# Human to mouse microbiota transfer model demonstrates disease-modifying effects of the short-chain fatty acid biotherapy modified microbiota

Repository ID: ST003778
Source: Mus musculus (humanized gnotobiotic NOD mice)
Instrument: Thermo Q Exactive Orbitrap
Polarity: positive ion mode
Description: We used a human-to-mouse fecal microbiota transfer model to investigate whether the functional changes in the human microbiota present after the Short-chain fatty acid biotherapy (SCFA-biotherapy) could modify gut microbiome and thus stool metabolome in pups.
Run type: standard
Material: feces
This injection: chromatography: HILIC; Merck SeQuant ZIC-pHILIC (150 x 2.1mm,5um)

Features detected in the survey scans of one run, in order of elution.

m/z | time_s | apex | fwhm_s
592.8313 | 713 | 1.2e5 | 27
621.8564 | 713 | 1.2e5 | 16
251.0543 | 713 | 1.1e5 | 6
212.1392 | 713 | 1.0e5 | 6
766.8050 | 713 | 1.0e5 | 14
235.6897 | 713 | 9.5e4 | 6
192.1299 | 713 | 9.2e4 | 8
198.1241 | 714 | 1.8e5 | 12
189.0164 | 714 | 1.5e5 | 13
212.0183 | 714 | 1.5e5 | 13
640.8337 | 714 | 1.1e5 | 15
168.0869 | 714 | 1.1e5 | 27
183.1022 | 714 | 9.8e4 | 48
305.0844 | 715 | 4.0e5 | 17
349.0854 | 715 | 1.3e5 | 14
816.7834 | 715 | 1.1e5 | 9
250.1891 | 715 | 1.1e5 | 11
747.8310 | 715 | 9.9e4 | 8
480.8532 | 715 | 9.8e4 | 8
142.1227 | 715 | 9.5e4 | 34
212.0786 | 716 | 4.4e5 | 20
340.3395 | 716 | 1.9e5 | 10
208.9389 | 716 | 1.4e5 | 65
256.1654 | 716 | 9.5e4 | 20
101.1155 | 717 | 2.5e5 | 38
129.1024 | 717 | 1.4e5 | 69
261.1214 | 717 | 9.3e4 | 7
579.8652 | 718 | 1.5e5 | 10
690.8055 | 718 | 1.2e5 | 12
173.0347 | 718 | 1.1e5 | 15
125.0712 | 718 | 9.9e4 | 11
212.0619 | 719 | 5.6e5 | 5
340.1911 | 719 | 2.6e5 | 30
227.1387 | 719 | 1.5e5 | 13
296.0518 | 719 | 1.4e5 | 47
214.0695 | 719 | 1.3e5 | 23
215.0947 | 720 | 3.4e5 | 107
357.2830 | 720 | 1.3e5 | 11
452.3567 | 720 | 1.2e5 | 36
149.1175 | 720 | 1.1e5 | 11
118.0652 | 720 | 9.9e4 | 31
651.8229 | 720 | 9.6e4 | 13
158.0967 | 721 | 1.3e5 | 57
121.0650 | 722 | 7.4e5 | 37
180.1026 | 722 | 9.3e4 | 18
97.9914 | 723 | 8.5e5 | 11
302.5649 | 723 | 1.5e5 | 30
270.8952 | 723 | 9.5e4 | 8
111.0442 | 723 | 9.4e4 | 37
205.1050 | 724 | 1.3e5 | 11
352.8765 | 724 | 1.3e5 | 60
679.4520 | 724 | 1.1e5 | 7
163.1332 | 724 | 1.1e5 | 44
227.0865 | 725 | 3.8e5 | 14
472.3782 | 725 | 1.3e5 | 67
462.8506 | 725 | 9.9e4 | 27
204.0770 | 725 | 9.8e4 | 8
453.4099 | 726 | 1.4e5 | 29
340.3157 | 726 | 1.2e5 | 11
598.8411 | 726 | 1.2e5 | 16
277.7311 | 727 | 1.1e5 | 18
300.2896 | 727 | 9.9e4 | 27
203.1073 | 727 | 9.5e4 | 34
211.1810 | 728 | 3.7e5 | 86
144.1021 | 728 | 2.9e5 | 14
262.1796 | 728 | 1.2e5 | 15
717.8315 | 728 | 1.1e5 | 7
313.1761 | 728 | 1.0e5 | 18
171.1207 | 728 | 9.5e4 | 31
300.7063 | 729 | 1.8e5 | 52
1052.7588 | 729 | 1.4e5 | 51
850.7864 | 729 | 9.6e4 | 10
178.1231 | 730 | 8.5e5 | 51
235.6890 | 730 | 1.1e5 | 14
480.8531 | 730 | 1.0e5 | 23
240.1429 | 730 | 9.4e4 | 29
97.9914 | 731 | 9.2e5 | 12
307.2127 | 731 | 1.4e5 | 9
124.0871 | 732 | 7.4e5 | 22
446.8461 | 732 | 4.4e5 | 112
800.8126 | 732 | 3.0e5 | 54
166.1156 | 732 | 1.0e5 | 12
508.8471 | 732 | 1.8e5 | 68
171.0896 | 732 | 1.7e5 | 22
453.2781 | 732 | 1.3e5 | 16
724.8148 | 732 | 1.2e5 | 29
643.8382 | 732 | 1.2e5 | 11
640.8327 | 732 | 1.1e5 | 9
170.0680 | 732 | 9.3e4 | 11
716.8303 | 733 | 4.1e5 | 92
705.8396 | 733 | 1.8e5 | 22
590.8565 | 734 | 1.4e5 | 44
342.2658 | 735 | 1.8e5 | 6
134.0814 | 735 | 1.8e5 | 11
212.0104 | 735 | 1.4e5 | 15
238.1441 | 735 | 1.0e5 | 8
198.1857 | 735 | 9.9e4 | 41
252.1591 | 735 | 9.2e4 | 20
212.1288 | 736 | 4.7e5 | 5
130.0865 | 736 | 1.8e5 | 25
